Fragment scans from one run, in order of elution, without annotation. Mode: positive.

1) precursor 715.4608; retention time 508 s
139.150	45
168.068	67
204.085	89
226.953	50
239.241	45
245.115	100
313.276	82
315.276	50
395.224	48
439.245	44
497.308	87
571.347	46
583.400	52
713.452	47

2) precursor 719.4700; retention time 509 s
138.057	20
168.063	22
243.087	20
245.115	30
246.119	26
313.274	73
463.191	36
464.191	20
475.322	23
497.309	100
498.308	36
715.424	44
716.427	84
717.426	53

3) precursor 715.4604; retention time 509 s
133.087	20
204.091	27
205.115	15
219.983	14
239.229	12
245.113	65
313.280	19
314.275	16
463.195	48
497.307	100
517.389	40
541.374	13
557.380	12
558.413	12

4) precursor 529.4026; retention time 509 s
142.028	75
144.080	89
175.958	67
199.127	64
204.096	65
232.121	61
289.224	65
323.672	79
402.156	65
453.233	67
459.025	63
514.365	57
527.358	100
527.412	68

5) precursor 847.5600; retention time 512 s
132.127	28
226.950	27
313.277	33
315.105	35
373.196	27
374.210	38
497.308	65
498.311	51
591.274	36
593.318	24
648.492	37
801.486	28
844.504	25
845.500	100

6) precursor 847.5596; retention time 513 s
313.276	100
314.277	40
315.110	52
361.294	29
466.533	67
493.262	32
497.309	77
502.363	26
591.279	33
593.220	29
801.464	31
843.584	31
844.552	30
845.497	98

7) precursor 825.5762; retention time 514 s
177.123	12
239.236	15
297.187	28
313.182	11
313.273	100
314.277	23
315.197	24
389.230	14
627.462	32
628.463	15
643.451	18
645.472	36
663.485	25
664.486	27

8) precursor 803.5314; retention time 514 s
215.190	34
235.117	27
265.114	32
357.203	32
369.143	48
385.158	30
441.273	27
469.273	100
479.335	27
515.261	35
541.292	56
575.284	40
800.623	32
801.412	32

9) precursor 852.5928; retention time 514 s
158.961	12
161.028	13
184.075	31
297.185	13
313.131	12
313.272	19
376.215	14
377.218	18
497.305	30
519.352	18
625.391	13
848.521	42
849.525	100
850.531	42

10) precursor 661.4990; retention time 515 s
148.033	10
243.139	10
257.248	9
285.194	9
294.953	10
313.274	100
314.277	31
331.192	25
400.219	9
405.221	11
643.459	17
645.471	9
646.464	9
659.450	10

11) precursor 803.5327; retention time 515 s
313.275	100
315.113	62
339.196	42
369.149	57
394.243	38
469.272	84
541.298	72
542.300	37
596.369	42
625.441	62
644.453	42
800.478	44
800.578	36
801.495	44

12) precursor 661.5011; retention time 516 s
95.089	13
313.275	100
314.278	22
331.192	25
333.202	9
405.225	17
406.230	11
407.231	13
628.476	9
643.456	24
644.455	10
645.459	9
658.352	10
658.458	14

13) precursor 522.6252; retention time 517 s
137.085	66
222.167	71
259.045	74
270.322	64
305.169	74
326.103	63
440.237	63
448.310	66
455.273	63
481.245	69
498.219	71
506.502	100
519.278	61
519.379	69

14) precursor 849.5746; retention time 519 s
226.950	28
301.098	24
313.275	22
375.213	19
494.558	20
497.309	31
498.315	26
499.303	19
515.262	20
625.353	23
709.416	19
845.502	40
846.504	20
847.512	100

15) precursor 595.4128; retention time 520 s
178.102	96
185.135	83
217.105	98
226.074	98
273.215	100
286.233	85
302.267	83
313.276	91
348.253	83
559.354	98
576.505	89
592.029	87
593.085	91
593.279	91

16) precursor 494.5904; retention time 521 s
143.086	65
173.077	60
183.118	57
226.954	75
283.265	90
343.210	64
373.210	65
397.355	100
397.391	67
434.363	67
452.293	62
458.352	70
469.399	60
488.290	64

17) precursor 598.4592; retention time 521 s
151.114	39
175.114	31
226.065	55
263.183	35
268.165	28
372.173	29
375.192	26
430.907	28
471.799	32
511.196	28
595.210	29
595.378	100
596.383	69
596.866	34

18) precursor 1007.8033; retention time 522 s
513.379	4
515.371	100
516.374	34
517.373	12
533.385	2

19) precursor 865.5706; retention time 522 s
301.091	26
313.278	16
389.192	22
415.160	12
475.330	10
497.307	32
498.311	11
817.459	10
832.527	10
845.471	10
847.510	14
861.490	13
862.487	15
863.512	100

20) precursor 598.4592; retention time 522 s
226.076	47
226.958	23
262.889	22
294.141	23
313.318	24
320.227	26
377.337	33
395.354	27
415.083	23
508.477	24
577.297	30
595.379	100
595.492	24
596.397	26

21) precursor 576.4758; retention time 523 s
126.055	14
138.056	24
146.073	6
168.066	16
169.067	6
186.077	12
204.087	100
205.092	8
314.276	7
411.309	6
515.379	9
573.400	13
573.444	10
574.409	10

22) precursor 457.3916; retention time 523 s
166.990	10
177.126	10
202.165	11
250.077	11
257.197	10
295.244	9
313.265	10
361.275	11
379.333	19
397.346	26
398.350	14
408.272	15
455.267	13
455.335	100

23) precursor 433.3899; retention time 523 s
147.116	24
157.102	26
159.121	25
173.129	26
187.150	18
225.163	18
283.260	22
379.335	48
380.345	24
397.347	100
398.352	48
415.357	32
416.358	20
430.392	18

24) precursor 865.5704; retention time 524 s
313.276	18
339.294	8
427.327	7
443.182	8
497.310	16
498.309	7
569.334	8
625.362	8
641.376	8
665.384	13
847.515	8
861.493	8
862.497	14
863.510	100

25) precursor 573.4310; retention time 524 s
109.104	8
126.055	14
138.054	38
144.063	12
168.064	11
173.082	8
177.025	9
186.076	20
204.087	100
282.274	7
313.271	8
401.346	7
539.509	9
570.321	9

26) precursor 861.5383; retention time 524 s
173.077	36
184.078	34
301.098	54
313.275	100
476.343	34
498.307	47
543.400	53
609.288	40
624.393	30
666.377	33
669.530	26
705.414	45
741.407	29
859.540	55

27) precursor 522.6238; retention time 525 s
250.247	70
270.319	74
289.241	87
296.233	84
327.211	69
329.140	100
348.167	79
409.339	74
448.235	69
456.228	75
457.219	69
519.375	77
520.351	80
520.442	72

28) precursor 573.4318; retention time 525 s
105.070	53
138.057	88
168.071	52
204.087	100
218.116	52
227.197	54
282.275	57
283.121	56
313.281	63
515.384	52
527.278	57
532.334	67
555.482	63
571.350	80

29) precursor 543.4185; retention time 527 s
150.137	88
151.116	93
163.150	90
184.891	75
214.070	84
253.192	75
397.128	93
413.742	91
443.856	79
450.247	79
456.419	81
477.216	77
525.752	100
541.371	90

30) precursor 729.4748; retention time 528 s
176.042	33
213.169	26
306.157	25
333.231	25
341.215	27
461.188	26
483.264	28
505.852	27
583.423	26
613.138	26
669.414	100
711.372	29
725.442	29
727.463	85

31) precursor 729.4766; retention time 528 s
178.165	45
253.151	37
258.136	34
333.202	37
364.230	35
412.366	43
454.172	36
598.391	40
599.410	40
609.391	37
669.420	69
670.435	43
709.451	36
727.458	100

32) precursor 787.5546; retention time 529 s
137.059	11
221.191	14
249.185	20
250.186	11
277.180	78
278.185	11
313.272	64
351.215	59
589.446	100
590.450	47
607.451	22
608.453	10
609.452	11
627.457	11

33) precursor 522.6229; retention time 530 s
129.057	69
139.124	71
164.942	65
205.086	63
221.170	65
247.139	67
249.916	68
260.090	71
295.096	62
410.244	69
439.110	63
506.495	64
519.364	88
520.333	100

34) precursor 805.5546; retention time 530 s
157.108	38
201.130	39
313.273	77
326.923	39
335.187	73
365.241	37
387.230	55
391.251	41
497.305	70
553.255	98
643.455	53
647.454	56
738.970	39
803.484	100

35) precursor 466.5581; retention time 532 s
82.026	34
127.045	41
175.138	37
242.286	83
276.157	38
283.181	32
353.149	32
380.145	34
401.307	42
422.367	31
447.384	32
463.302	100
463.774	75
464.291	52

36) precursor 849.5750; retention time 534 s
185.042	19
301.097	17
313.269	19
315.107	26
357.127	19
369.149	24
460.159	18
497.309	74
498.311	34
569.328	30
570.335	27
591.275	20
624.380	20
847.516	100

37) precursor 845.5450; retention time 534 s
182.056	22
301.090	34
313.274	46
314.286	19
315.106	40
369.145	19
373.203	19
497.311	100
498.309	24
569.333	62
570.319	17
591.278	17
624.387	18
665.387	20

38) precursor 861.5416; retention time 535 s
147.083	61
313.275	71
497.305	100
498.316	61
575.292	62
625.356	72
665.386	66
669.385	63
670.380	71
677.481	64
681.404	57
777.431	94
817.479	73
859.530	59

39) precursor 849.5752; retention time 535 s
185.044	12
301.085	6
313.273	6
315.107	7
373.115	7
494.571	7
497.309	27
569.330	28
623.371	6
633.481	6
673.507	10
845.500	6
846.503	7
847.518	100

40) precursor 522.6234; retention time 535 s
186.883	68
239.137	88
258.188	68
269.718	91
270.318	69
411.875	69
437.150	69
438.212	74
455.358	66
473.205	71
482.823	83
483.387	78
504.296	100
519.323	77

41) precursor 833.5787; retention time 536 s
123.126	30
135.078	25
137.050	25
164.151	26
194.025	29
293.179	38
387.117	28
495.585	27
497.309	76
577.300	36
616.471	27
634.474	26
651.475	25
831.521	100

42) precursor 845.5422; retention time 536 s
135.119	25
226.953	26
313.275	57
314.275	50
315.104	57
373.202	41
497.308	100
498.310	44
569.336	37
625.358	27
656.370	24
665.382	26
842.551	24
843.480	32

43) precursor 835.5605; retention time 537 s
226.951	15
313.274	28
335.179	22
441.303	11
497.317	13
498.885	15
538.876	11
553.256	25
555.755	11
653.476	13
702.854	18
831.521	18
832.634	13
833.536	100

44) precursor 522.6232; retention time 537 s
133.103	72
166.096	69
236.984	62
270.283	62
270.314	59
297.251	62
317.948	69
322.670	100
365.215	78
399.256	76
458.312	64
479.074	60
504.309	69
520.573	53

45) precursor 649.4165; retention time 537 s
152.966	14
194.113	13
239.124	13
257.172	13
275.199	13
276.230	16
277.176	14
282.178	18
367.332	13
613.406	100
614.403	84
615.409	17
616.508	13
647.480	15

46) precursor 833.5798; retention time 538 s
184.074	30
195.071	17
226.950	19
475.330	20
497.306	71
498.306	21
498.894	19
553.255	24
577.299	24
697.447	25
829.497	18
830.523	34
830.619	22
831.529	100

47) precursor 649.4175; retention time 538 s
177.102	13
228.925	13
243.175	14
288.924	15
301.212	16
313.271	15
323.142	14
339.313	15
406.425	16
452.347	13
544.108	13
613.405	100
614.415	71
646.518	24

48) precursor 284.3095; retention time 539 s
111.120	86
151.135	56
178.027	80
229.114	62
245.854	62
247.241	100
264.139	64
271.180	67
282.281	73

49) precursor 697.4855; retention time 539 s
119.051	30
203.057	32
215.149	34
218.106	30
289.142	32
311.296	42
340.278	32
341.237	30
349.218	37
386.670	32
441.210	45
497.311	100
694.517	32
695.393	48

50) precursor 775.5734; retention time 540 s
155.087	12
187.114	14
199.147	12
226.952	15
283.208	27
313.275	100
353.239	12
357.237	14
611.464	12
613.484	42
614.480	35
771.486	12
772.488	14
773.510	17

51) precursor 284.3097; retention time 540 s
72.007	77
88.081	74
122.106	100
177.171	75
186.201	81
239.250	85
249.147	85
265.140	70
265.256	91
268.308	66

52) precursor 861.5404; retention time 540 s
184.076	34
301.086	29
329.125	29
373.107	29
377.270	27
391.210	29
497.307	100
498.310	49
569.332	32
665.383	29
666.384	43
777.436	83
803.525	31
859.542	38

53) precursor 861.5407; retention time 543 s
184.076	36
313.275	37
387.171	42
389.194	34
467.542	39
497.308	100
569.337	49
654.366	39
669.381	39
777.433	60
847.526	33
848.511	45
858.652	35
859.545	67

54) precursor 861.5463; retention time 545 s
184.073	32
313.270	61
314.277	29
373.114	30
497.307	100
498.308	31
569.335	52
613.348	44
625.386	34
665.388	29
719.423	28
831.521	71
832.533	34
859.524	53

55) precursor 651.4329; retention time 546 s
201.087	8
203.052	7
257.117	8
313.273	12
314.278	7
377.173	6
492.378	6
615.422	100
616.426	46
616.498	6
617.434	9
648.510	8
649.450	6
649.535	6

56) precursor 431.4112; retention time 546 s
105.068	15
161.129	14
174.136	16
201.164	13
226.953	22
247.237	14
261.254	15
395.370	52
396.368	29
413.378	100
414.381	28
415.388	14
429.163	14
429.299	13

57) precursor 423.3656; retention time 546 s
111.118	59
154.060	84
201.161	60
273.225	55
309.259	56
313.275	55
347.324	60
348.174	65
373.170	69
386.729	56
402.159	63
407.371	100
410.288	67
421.236	81

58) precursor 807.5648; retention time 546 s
121.068	12
184.073	17
241.156	10
313.273	100
314.274	24
475.305	12
611.489	14
625.436	10
629.477	27
643.494	11
645.451	15
647.473	15
790.494	12
805.510	18

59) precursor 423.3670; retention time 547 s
105.074	34
133.105	52
203.153	37
219.177	36
281.239	36
288.920	69
303.131	41
309.257	73
327.261	49
335.187	36
373.165	67
407.367	100
408.237	35
421.244	63

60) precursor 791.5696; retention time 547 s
173.043	14
225.134	15
281.191	17
299.202	19
313.273	100
467.726	17
611.470	28
629.477	41
630.476	23
773.531	14
787.589	31
788.581	22
789.507	17
789.599	24

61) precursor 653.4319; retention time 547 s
131.088	11
133.073	8
158.961	9
187.122	8
226.948	9
343.194	8
395.179	13
426.756	9
565.254	12
615.419	68
616.428	31
651.244	15
651.399	100
651.483	16

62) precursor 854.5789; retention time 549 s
313.277	33
314.274	37
379.209	34
497.302	51
498.302	55
597.276	47
598.297	33
665.382	28
666.389	29
722.424	35
723.438	39
850.529	59
851.536	100
852.539	77

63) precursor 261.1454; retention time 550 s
122.108	96
173.113	80
199.136	76
217.164	100
226.154	71
248.127	82
259.129	90
259.170	92
259.192	80
259.243	84

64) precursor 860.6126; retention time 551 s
301.086	29
313.272	63
389.197	33
395.271	23
406.316	21
497.309	59
569.330	22
629.467	27
665.390	100
666.390	47
719.435	22
777.422	27
794.531	21
857.517	26

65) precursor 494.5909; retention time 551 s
109.103	66
159.114	61
226.954	84
242.281	100
346.135	67
361.183	74
362.925	62
368.767	71
391.237	68
393.089	64
456.127	73
487.124	61
491.306	67
492.804	61

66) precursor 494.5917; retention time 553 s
144.110	75
179.954	65
242.283	86
270.310	100
366.150	63
382.016	58
434.332	59
439.323	89
460.760	77
480.847	57
491.345	73
492.276	63
492.315	57
492.405	73

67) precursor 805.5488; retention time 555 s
185.037	26
313.271	55
314.278	29
371.160	23
425.203	26
493.274	24
494.278	27
621.371	48
622.359	23
645.462	29
677.400	24
717.424	100
718.414	35
757.448	23

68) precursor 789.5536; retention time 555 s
147.080	26
197.132	39
271.147	28
299.203	30
313.274	100
469.277	33
493.278	53
537.305	33
538.306	31
613.468	67
629.472	34
630.489	32
631.494	29
774.518	32

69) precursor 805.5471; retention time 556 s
313.275	76
455.276	35
493.281	39
553.292	34
565.295	54
627.463	48
629.464	48
636.393	50
717.416	100
718.422	53
787.491	33
788.488	40
803.500	38
803.583	36

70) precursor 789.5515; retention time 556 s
151.150	17
173.092	17
211.106	31
281.194	22
313.272	100
362.194	17
411.309	17
493.278	46
494.278	20
611.470	28
629.477	63
630.476	31
773.519	17
787.482	19

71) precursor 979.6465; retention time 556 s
135.121	38
211.096	40
226.949	85
242.192	38
281.115	49
333.234	41
405.146	43
460.333	38
542.392	40
611.758	42
659.366	100
723.355	78
724.347	55
976.556	51

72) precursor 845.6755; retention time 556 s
313.272	45
314.276	50
373.107	50
497.310	100
569.341	33
593.286	36
625.354	45
626.359	28
665.386	29
666.381	25
761.450	37
762.449	30
831.528	24
843.471	33

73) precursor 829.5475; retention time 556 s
184.072	38
313.274	100
314.275	45
392.238	31
466.529	58
467.539	46
469.204	35
497.305	91
665.389	41
741.424	69
825.546	35
825.586	33
825.628	35
827.467	33

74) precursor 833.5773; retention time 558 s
226.089	11
226.950	13
293.172	15
313.271	17
357.199	20
497.309	71
498.310	12
575.274	14
578.304	14
651.495	11
680.410	12
829.515	12
830.543	10
831.520	100

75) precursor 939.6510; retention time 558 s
175.155	14
201.162	14
239.241	16
243.213	15
268.211	19
285.224	42
313.274	100
314.278	27
359.263	20
615.499	70
616.503	40
637.376	39
638.384	16
777.549	22

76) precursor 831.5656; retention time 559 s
226.948	30
313.275	30
315.284	19
341.208	17
357.202	16
430.912	16
466.534	25
467.534	15
497.308	100
498.313	25
499.322	16
827.504	17
828.580	15
829.503	16

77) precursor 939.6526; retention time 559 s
169.103	16
239.239	13
267.210	15
285.224	15
313.274	100
314.275	13
359.253	12
476.324	12
615.497	92
616.499	41
637.377	48
638.376	12
777.548	37
778.550	15

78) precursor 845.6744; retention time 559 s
185.040	26
201.034	31
243.083	30
313.273	97
329.121	27
373.102	31
377.260	47
415.154	34
497.309	100
569.329	47
667.477	29
761.440	64
832.533	31
843.510	27

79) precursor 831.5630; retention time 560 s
313.273	99
315.104	29
355.200	26
357.200	47
369.149	23
408.171	23
466.530	61
497.311	53
498.313	25
575.286	23
577.293	24
618.321	26
828.486	24
829.504	100

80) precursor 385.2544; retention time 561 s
107.103	34
123.123	30
145.103	45
147.111	34
148.121	66
175.154	30
221.229	32
253.015	33
273.254	41
315.227	35
318.171	54
369.394	37
371.231	32
383.364	100

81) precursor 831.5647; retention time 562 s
184.072	22
313.275	20
357.196	30
375.249	17
497.307	62
549.360	16
561.423	18
569.335	15
575.284	17
659.381	18
741.430	30
812.497	16
828.727	16
829.509	100

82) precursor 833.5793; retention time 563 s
117.072	11
226.949	15
297.198	13
313.277	15
314.288	11
359.219	18
497.307	65
575.279	17
623.359	13
665.384	17
666.401	14
671.469	16
741.425	14
831.522	100

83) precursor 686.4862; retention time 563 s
158.966	30
279.186	37
308.234	31
313.288	29
341.088	26
367.163	30
394.743	26
509.359	32
655.184	26
683.333	30
683.428	100
683.967	87
684.443	88
684.953	26

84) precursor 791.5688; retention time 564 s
183.117	15
201.126	24
226.959	10
299.194	10
313.272	100
314.286	17
412.317	11
509.265	17
611.459	15
629.476	22
630.476	11
632.505	12
656.401	10
789.505	30

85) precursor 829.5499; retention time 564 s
137.133	28
147.070	27
226.952	49
288.918	32
313.270	47
333.208	32
357.205	67
466.530	76
475.316	34
493.273	29
497.306	100
498.312	39
665.377	28
813.524	29

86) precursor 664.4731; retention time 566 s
177.110	41
185.040	48
188.111	48
285.304	39
313.268	100
385.208	40
563.379	61
647.425	40
648.422	58
648.500	55
653.948	45
661.957	52
662.465	49
662.954	66

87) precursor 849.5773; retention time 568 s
313.273	7
315.109	4
373.200	12
497.307	17
498.312	7
569.330	5
625.357	18
626.360	6
721.410	4
722.417	6
731.432	4
846.513	4
847.518	100
847.626	5

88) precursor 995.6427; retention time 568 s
348.096	19
477.157	16
659.353	21
731.383	23
787.415	16
825.460	43
826.461	27
833.541	18
895.492	17
907.506	100
908.506	73
909.504	20
977.589	34
978.588	27

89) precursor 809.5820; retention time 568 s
125.097	10
145.066	6
281.192	6
282.199	5
299.202	18
313.274	42
314.280	5
391.249	8
611.470	16
612.470	14
629.478	100
630.482	48
631.483	14
791.522	7

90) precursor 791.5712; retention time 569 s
135.080	9
299.203	13
313.274	52
314.276	9
373.236	15
391.245	13
611.465	22
612.473	10
613.472	20
629.478	100
630.481	46
631.484	26
788.493	11
789.506	12

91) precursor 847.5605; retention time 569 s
184.075	19
313.276	53
329.116	19
373.198	27
497.309	100
498.307	24
569.332	25
570.331	18
613.344	26
625.353	58
626.353	25
759.425	36
829.499	19
845.502	36

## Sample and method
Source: Cyanobacteria
Acquired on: maXis
Preparation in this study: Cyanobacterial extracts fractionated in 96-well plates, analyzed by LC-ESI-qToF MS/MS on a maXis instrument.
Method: LC-ESI-qToF MS/MS, maXis
Project: Cyanobacteria
